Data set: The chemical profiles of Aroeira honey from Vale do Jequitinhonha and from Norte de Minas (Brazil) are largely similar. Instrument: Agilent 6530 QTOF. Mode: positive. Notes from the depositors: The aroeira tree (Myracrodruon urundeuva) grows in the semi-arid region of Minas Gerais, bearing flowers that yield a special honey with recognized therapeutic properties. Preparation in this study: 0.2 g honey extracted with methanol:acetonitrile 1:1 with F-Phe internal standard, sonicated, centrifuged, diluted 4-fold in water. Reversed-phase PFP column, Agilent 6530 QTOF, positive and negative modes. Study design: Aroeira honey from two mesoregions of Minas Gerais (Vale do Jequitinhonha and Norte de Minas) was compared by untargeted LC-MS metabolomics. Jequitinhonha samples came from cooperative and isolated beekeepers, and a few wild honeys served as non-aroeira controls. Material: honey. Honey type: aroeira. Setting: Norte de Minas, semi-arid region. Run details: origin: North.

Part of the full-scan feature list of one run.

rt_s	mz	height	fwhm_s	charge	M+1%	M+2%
552	261.036	3.5e3	6	-	-	-
552	191.075	3.1e3	4	-	-	-
552	243.024	2.6e3	4	-	-	-
552	527.227	2.6e3	4	-	-	-
552	245.063	2.4e3	4	-	-	-
552	309.096	2.4e3	5	-	-	-
552	225.060	2.3e3	4	-	-	-
552	223.065	2.1e3	5	-	-	-
552	291.080	1.6e3	4	-	-	-
552	383.031	1.5e3	5	-	-	-
552	439.233	1.5e3	4	-	-	-
552	119.017	1.5e3	4	-	-	-
552	533.264	1.5e3	4	-	-	-
552	623.113	1.4e3	3	-	-	-
552	123.119	1.4e3	5	-	-	-
552	227.053	1.4e3	4	-	-	-
552	579.084	1.3e3	3	-	-	-
552	142.947	1.3e3	6	-	-	-
552	120.086	1.3e3	3	-	-	-
552	577.090	1.3e3	4	-	-	-
552	245.019	1.2e3	3	-	-	-
552	277.094	1.2e3	6	-	-	-
552	269.071	1.2e3	3	-	-	-
552	194.115	1.2e3	3	-	-	-
552	108.996	1.1e3	4	-	-	-
552	302.192	1.1e3	3	-	-	-
552	125.028	1.1e3	3	-	-	-
552	599.069	1.0e3	2	-	-	-
552	372.181	9.7e2	5	-	-	-
552	541.224	2.7e3	5	1	36	-
552	119.085	1.6e3	5	-	-	-
552	191.110	1.4e3	4	-	-	-
552	248.099	1.2e3	4	-	-	-
553	371.175	2.2e3	5	-	-	-
553	318.108	2.2e3	3	-	-	-
553	345.145	1.9e3	8	-	-	-
553	201.123	1.1e3	20	-	-	-
554	211.086	1.5e3	5	-	-	-
554	167.106	1.2e3	6	-	-	-
554	308.129	1.0e3	6	-	-	-
554	228.102	1.3e3	8	-	-	-
555	226.112	2.1e3	6	-	-	-
555	362.197	1.1e3	3	-	-	-
555	376.127	9.8e2	7	-	-	-
555	411.163	2.4e3	4	-	-	-
555	258.148	2.0e3	3	-	-	-
556	285.123	3.8e3	5	-	-	-
556	144.066	2.2e3	4	-	-	-
556	324.135	1.2e3	2	-	-	-
556	441.798	1.1e3	5	-	-	-
556	319.173	2.7e3	5	-	-	-
556	261.129	1.9e3	9	-	-	-
556	413.135	1.5e3	6	-	-	-
556	124.038	1.2e3	14	-	-	-
557	133.927	1.7e3	39	-	-	-
557	255.109	1.2e3	4	-	-	-
557	193.141	1.2e3	4	-	-	-
557	271.086	2.9e3	4	-	-	-
557	289.162	2.4e3	6	1	30	-
557	303.138	2.1e3	24	-	-	-
557	441.803	1.7e3	7	-	-	-
557	336.108	1.7e3	6	-	-	-
557	137.964	1.2e3	24	-	-	-
557	127.074	1.1e3	29	-	-	-
558	365.115	1.0e3	3	-	-	-
558	265.023	1.3e3	7	-	-	-
558	245.077	1.1e3	6	-	-	-
558	158.095	9.6e2	10	-	-	-
559	255.112	1.2e3	6	-	-	-
559	141.037	1.2e3	12	-	-	-
559	311.139	1.0e3	12	-	-	-
560	201.123	1.1e3	16	-	-	-
560	257.096	1.1e3	3	-	-	-
561	257.131	1.4e3	7	-	-	-
561	116.071	1.1e3	3	-	-	-
561	160.078	1.1e3	4	-	-	-
561	334.111	2.5e3	5	-	-	-
561	139.075	1.5e3	13	-	-	-
561	389.179	1.4e3	6	-	-	-
561	108.054	1.1e3	4	-	-	-
562	107.049	4.2e3	5	-	-	-
562	351.132	2.5e3	3	-	-	-
562	188.070	2.1e3	11	-	-	-
562	217.102	2.0e3	7	-	-	-
562	342.169	1.5e3	4	-	-	-
562	395.073	1.5e3	4	-	-	-
562	547.199	1.5e3	3	-	-	-
562	161.060	1.4e3	22	-	-	-
562	177.996	1.3e3	7	-	-	-
562	313.120	1.1e3	6	-	-	-
562	226.968	1.0e3	5	-	-	-
562	141.000	9.9e2	13	-	-	-
562	359.131	4.1e3	6	-	-	-
562	399.041	4.0e3	4	1	19	-
562	379.102	2.5e3	4	-	-	-
562	286.202	2.2e3	4	-	-	-
562	204.011	1.9e3	4	-	-	-
562	427.037	1.8e3	4	-	-	-
562	316.977	1.8e3	5	-	-	-
562	128.951	1.6e3	20	-	-	-
562	547.196	1.6e3	6	-	-	-
562	365.102	1.5e3	4	-	-	-
562	338.954	1.0e3	4	-	-	-
562	410.187	9.8e2	5	-	-	-
563	153.029	2.5e3	4	-	-	-
563	421.021	2.0e3	5	-	-	-
563	399.125	1.9e3	16	-	-	-
563	343.134	1.8e3	5	-	-	-
563	385.051	1.7e3	4	-	-	-
563	244.045	1.7e3	5	-	-	-
563	300.996	1.4e3	4	-	-	-
563	137.057	1.3e3	4	-	-	-
563	175.006	1.3e3	5	-	-	-
563	450.234	1.3e3	4	-	-	-
563	383.063	1.2e3	4	-	-	-
563	163.979	1.1e3	6	-	-	-
563	136.111	1.0e3	8	-	-	-
563	273.183	9.9e2	10	-	-	-
563	273.123	3.6e3	6	-	-	-
563	249.025	3.1e3	5	-	-	-
563	147.983	2.2e3	5	-	-	-
563	371.169	2.0e3	7	-	-	-
563	204.009	1.6e3	6	-	-	-
563	105.043	1.4e3	4	-	-	-
563	315.156	1.4e3	12	-	-	-
563	141.957	1.1e3	4	-	-	-
564	414.269	1.4e3	17	-	-	-
564	172.062	1.3e3	6	-	-	-
564	225.067	1.0e3	6	-	-	-
564	371.227	2.6e3	4	-	-	-
564	463.171	2.2e3	13	-	-	-
564	388.254	1.8e3	5	-	-	-
564	347.087	1.8e3	12	-	-	-
564	345.148	1.6e3	14	-	-	-
564	229.101	1.6e3	5	-	-	-
564	216.981	1.3e3	8	-	-	-
565	381.135	3.8e3	5	-	-	-
565	127.040	1.3e3	7	-	-	-
565	375.163	1.3e3	4	-	-	-
565	111.043	1.2e3	11	-	-	-
565	136.114	9.7e2	3	-	-	-
565	382.144	1.3e3	9	-	-	-
565	279.160	1.1e3	4	-	-	-
565	367.070	1.0e3	11	-	-	-
566	100.955	1.3e3	4	-	-	-
566	407.239	1.5e3	3	-	-	-
566	270.088	1.2e3	2	-	-	-
566	160.112	9.9e2	22	-	-	-
567	109.076	1.3e3	4	-	-	-
567	283.171	1.0e3	4	-	-	-
567	269.130	2.9e3	5	-	-	-
567	176.071	2.2e3	4	-	-	-
567	343.137	1.2e3	3	-	-	-
567	186.149	1.1e3	58	-	-	-
567	245.134	1.1e3	11	-	-	-
568	132.102	1.5e3	22	-	-	-
568	207.031	1.3e3	20	-	-	-
568	267.060	1.1e3	5	-	-	-
568	292.166	1.1e3	3	-	-	-
568	185.107	2.3e3	6	-	-	-
568	425.161	1.3e3	5	-	-	-
568	166.960	1.1e3	11	-	-	-
569	120.081	2.3e3	7	-	-	-
569	411.155	1.0e3	3	-	-	-
569	194.115	1.0e3	10	-	-	-
569	209.116	2.4e3	6	-	-	-
569	289.126	1.3e3	9	-	-	-
569	148.039	1.1e3	13	-	-	-
570	407.187	3.3e3	4	-	-	-
570	158.059	2.2e3	6	-	-	-
570	267.119	1.7e3	6	-	-	-
570	134.893	1.3e3	17	-	-	-
570	311.143	1.2e3	5	-	-	-
570	216.126	1.1e3	18	-	-	-
570	367.075	1.8e3	13	-	-	-
570	100.957	1.8e3	9	-	-	-
571	391.284	1.5e3	10	-	-	-
571	279.159	1.4e3	9	-	-	-
571	124.038	1.0e3	10	-	-	-
571	188.071	3.2e3	5	-	-	-
571	274.118	2.4e3	3	-	-	-
571	261.129	1.9e3	32	-	-	-
571	476.183	1.4e3	4	1	34	-
571	203.082	1.1e3	6	-	-	-
571	109.030	9.6e2	5	-	-	-
572	128.070	3.1e3	4	-	-	-
572	311.113	2.0e3	11	-	-	-
572	473.192	1.6e3	8	1	35	-
572	105.034	1.2e3	23	-	-	-
572	245.078	1.0e3	6	-	-	-
572	363.113	9.5e2	9	-	-	-
572	217.104	1.6e3	6	-	-	-
572	265.024	1.3e3	12	-	-	-
572	111.088	1.0e3	7	-	-	-
572	255.267	9.9e2	4	-	-	-
573	109.066	2.9e3	6	-	-	-
573	116.931	1.4e3	7	-	-	-
573	153.139	1.1e3	19	-	-	-
573	347.127	3.1e3	9	1	32	-
573	421.166	1.2e3	5	-	-	-
573	170.995	1.0e3	14	-	-	-
574	152.070	2.8e3	3	-	-	-
574	305.157	1.8e3	29	-	-	-
574	389.177	1.6e3	4	-	-	-
574	118.065	1.2e3	13	-	-	-
574	313.116	1.2e3	8	-	-	-
574	111.045	1.2e3	4	-	-	-
574	321.096	1.1e3	5	-	-	-
574	127.037	1.0e3	15	-	-	-
574	265.134	1.0e3	3	-	-	-
574	116.050	2.4e3	4	-	-	-
574	172.039	1.1e3	6	-	-	-
574	151.076	9.9e2	12	-	-	-
574	243.940	9.7e2	18	-	-	-
575	138.065	1.2e3	6	-	-	-
575	120.045	1.2e3	7	-	-	-
575	132.080	1.1e3	6	-	-	-
575	179.071	1.0e3	28	-	-	-
575	259.113	9.9e2	5	-	-	-
575	136.076	1.3e3	5	-	-	-
575	192.137	9.6e2	4	-	-	-
576	200.106	1.6e3	4	-	-	-
576	394.139	1.5e3	4	-	-	-
576	441.800	1.2e3	4	-	-	-
576	123.117	1.1e3	14	-	-	-
576	124.991	1.0e3	5	-	-	-
576	601.239	1.0e3	6	-	-	-
576	260.091	2.2e3	5	-	-	-
576	207.033	9.7e2	38	-	-	-
577	319.173	2.7e3	5	-	-	-
577	173.107	2.5e3	4	-	-	-
577	159.091	2.0e3	5	-	-	-
577	361.128	1.5e3	5	-	-	-
577	116.070	1.1e3	3	-	-	-
577	201.122	1.0e3	5	-	-	-
577	230.014	9.8e2	3	-	-	-
578	123.081	1.7e3	20	-	-	-
578	209.082	1.1e3	7	-	-	-
578	315.158	1.4e3	6	-	-	-
578	128.049	1.2e3	5	-	-	-
578	214.182	1.1e3	10	-	-	-
578	369.151	1.0e3	6	-	-	-
579	289.162	3.9e3	11	1	25	-
579	110.975	2.2e3	42	-	-	-
579	458.201	2.1e3	12	-	-	-
579	122.067	1.5e3	5	-	-	-
579	305.157	1.5e3	8	-	-	-
579	293.099	1.3e3	4	-	-	-
579	382.148	1.2e3	14	-	-	-
579	513.160	1.1e3	10	-	-	-
579	353.113	1.1e3	3	-	-	-
579	152.981	1.0e3	17	-	-	-
579	276.182	1.0e3	6	-	-	-
579	350.108	9.8e2	7	-	-	-
580	267.113	4.2e3	6	1	22	-
580	158.096	1.8e3	9	-	-	-
580	303.137	1.4e3	3	-	-	-
580	127.075	1.1e3	5	-	-	-
580	334.221	2.9e3	3	1	25	-
581	245.129	1.3e3	5	-	-	-
581	166.086	1.1e3	5	-	-	-
581	353.108	1.0e3	13	-	-	-
581	140.959	9.6e2	3	-	-	-
581	145.178	3.0e3	10	-	-	-
581	195.066	2.2e3	5	-	-	-
581	367.129	1.9e3	9	1	28	-
581	209.117	1.7e3	3	-	-	-
581	389.180	1.6e3	6	-	-	-
581	100.959	1.4e3	4	-	-	-
581	111.094	1.1e3	3	-	-	-
582	334.224	2.1e3	2	-	-	-
582	126.091	9.9e2	5	-	-	-
582	350.250	9.9e2	4	-	-	-
582	115.054	1.8e3	5	-	-	-
582	142.064	1.3e3	5	-	-	-
583	168.070	1.2e3	5	-	-	-
583	193.927	9.6e2	6	-	-	-
583	284.112	3.2e3	42	-	-	-
583	149.058	2.1e3	12	-	-	-
583	126.968	1.4e3	33	-	-	-
584	123.045	1.7e3	7	-	-	-
584	120.954	1.3e3	12	-	-	-
584	186.149	1.2e3	13	-	-	-
585	345.152	2.7e3	4	-	-	-
585	271.085	1.5e3	4	-	-	-
585	209.114	2.8e3	5	-	-	-
585	265.024	1.5e3	21	-	-	-
585	363.199	1.0e3	8	-	-	-
586	513.158	3.9e3	4	1	33	-
586	533.219	1.2e3	4	-	-	-
586	393.296	1.7e3	32	-	-	-
586	943.994	1.6e3	6	-	-	-
587	253.103	2.6e3	4	-	-	-
587	171.054	1.4e3	2	-	-	-
587	161.060	1.2e3	10	-	-	-
587	249.109	1.1e3	4	-	-	-
587	255.270	1.0e3	10	-	-	-
587	311.113	3.4e3	7	-	-	-
587	211.131	2.4e3	6	-	-	-
587	315.156	1.6e3	13	-	-	-
587	109.026	1.0e3	5	-	-	-
588	432.279	2.2e3	4	-	-	-
588	415.254	2.0e3	4	-	-	-
588	145.048	1.2e3	7	-	-	-
588	279.163	1.0e3	7	-	-	-
588	331.128	2.9e3	16	1	27	-
588	347.085	2.4e3	23	1	27	-
588	127.039	1.3e3	13	-	-	-
589	229.097	2.9e3	4	-	-	-
589	213.102	1.9e3	4	-	-	-
589	293.102	1.7e3	5	-	-	-
589	309.157	1.4e3	4	-	-	-
589	179.069	1.3e3	15	-	-	-
589	201.121	1.0e3	9	-	-	-
589	324.134	2.2e3	5	-	-	-
589	244.942	2.0e3	96	-	-	-
589	211.088	1.2e3	11	-	-	-
590	110.068	1.2e3	4	-	-	-
590	273.184	1.0e3	9	-	-	-
590	150.112	1.4e3	45	-	-	-
590	336.108	1.2e3	5	-	-	-
590	305.158	1.1e3	5	-	-	-
590	111.044	1.1e3	8	-	-	-
590	130.029	1.0e3	5	-	-	-
591	357.152	1.4e3	5	-	-	-
591	128.070	2.0e3	5	-	-	-
591	221.116	1.4e3	5	-	-	-
591	245.080	1.4e3	7	-	-	-
591	181.122	1.2e3	5	-	-	-
591	493.196	1.1e3	3	-	-	-
592	451.215	2.1e3	3	1	27	-
592	227.119	2.0e3	5	-	-	-
592	348.099	1.3e3	3	-	-	-
592	434.175	1.1e3	3	-	-	-
592	150.127	1.0e3	4	-	-	-
592	188.070	1.2e3	13	-	-	-
592	335.098	1.1e3	4	-	-	-
592	239.088	9.7e2	3	-	-	-
593	105.035	1.2e3	5	-	-	-
593	201.124	1.1e3	9	-	-	-
593	285.158	1.0e3	5	-	-	-
593	184.114	9.7e2	3	-	-	-
593	513.158	2.8e3	5	1	33	-
593	333.152	2.3e3	7	-	-	-
593	186.148	1.3e3	5	-	-	-
594	107.050	1.1e3	9	-	-	-
594	216.122	1.1e3	19	-	-	-
594	111.090	1.0e3	12	-	-	-
594	375.119	1.0e3	7	-	-	-
594	365.105	9.8e2	17	-	-	-
594	308.112	1.2e3	11	-	-	-
594	271.088	1.1e3	5	-	-	-
594	204.138	9.9e2	4	-	-	-
594	122.130	9.7e2	11	-	-	-
594	153.091	9.7e2	11	-	-	-
595	149.096	4.0e3	5	-	-	-
595	307.112	2.3e3	3	-	-	-
595	349.099	2.2e3	14	-	-	-
595	234.145	1.5e3	2	-	-	-
595	119.086	1.1e3	11	-	-	-
595	131.085	3.3e3	5	-	-	-
595	251.088	1.1e3	7	-	-	-
595	145.101	1.0e3	8	-	-	-
595	247.069	9.7e2	4	-	-	-
596	191.107	3.2e3	4	-	-	-
596	142.122	1.9e3	6	-	-	-
596	121.100	1.7e3	15	-	-	-
596	307.116	1.6e3	6	-	-	-
596	167.106	1.5e3	4	-	-	-
596	265.074	1.5e3	4	-	-	-
596	348.105	1.4e3	4	-	-	-
596	170.117	1.2e3	6	-	-	-
596	465.199	1.1e3	5	-	-	-
596	123.116	9.9e2	10	-	-	-
596	165.091	9.8e2	6	-	-	-
597	304.176	3.1e3	4	-	-	-
597	183.102	1.4e3	6	-	-	-
597	353.304	1.0e3	19	-	-	-
597	170.995	1.0e3	24	-	-	-
597	297.095	1.0e3	8	-	-	-
597	335.103	1.5e3	8	-	-	-
597	234.150	1.1e3	3	-	-	-
598	360.105	3.6e3	3	1	31	-
598	241.943	2.5e3	180	-	-	-
598	217.105	1.4e3	22	-	-	-
598	105.033	1.3e3	5	-	-	-
598	125.096	1.3e3	9	-	-	-
598	141.959	1.2e3	38	-	-	-
598	230.078	1.1e3	5	-	-	-
598	167.109	1.0e3	7	-	-	-
598	267.112	1.6e3	6	-	-	-
598	293.129	1.3e3	4	-	-	-
599	347.120	2.7e3	21	-	-	-
599	308.148	1.8e3	8	-	-	-
599	194.118	1.3e3	12	-	-	-
599	184.112	1.1e3	6	-	-	-
599	160.075	1.7e3	7	-	-	-
599	391.157	1.7e3	3	-	-	-
599	215.083	1.4e3	7	-	-	-
599	152.903	1.4e3	7	-	-	-
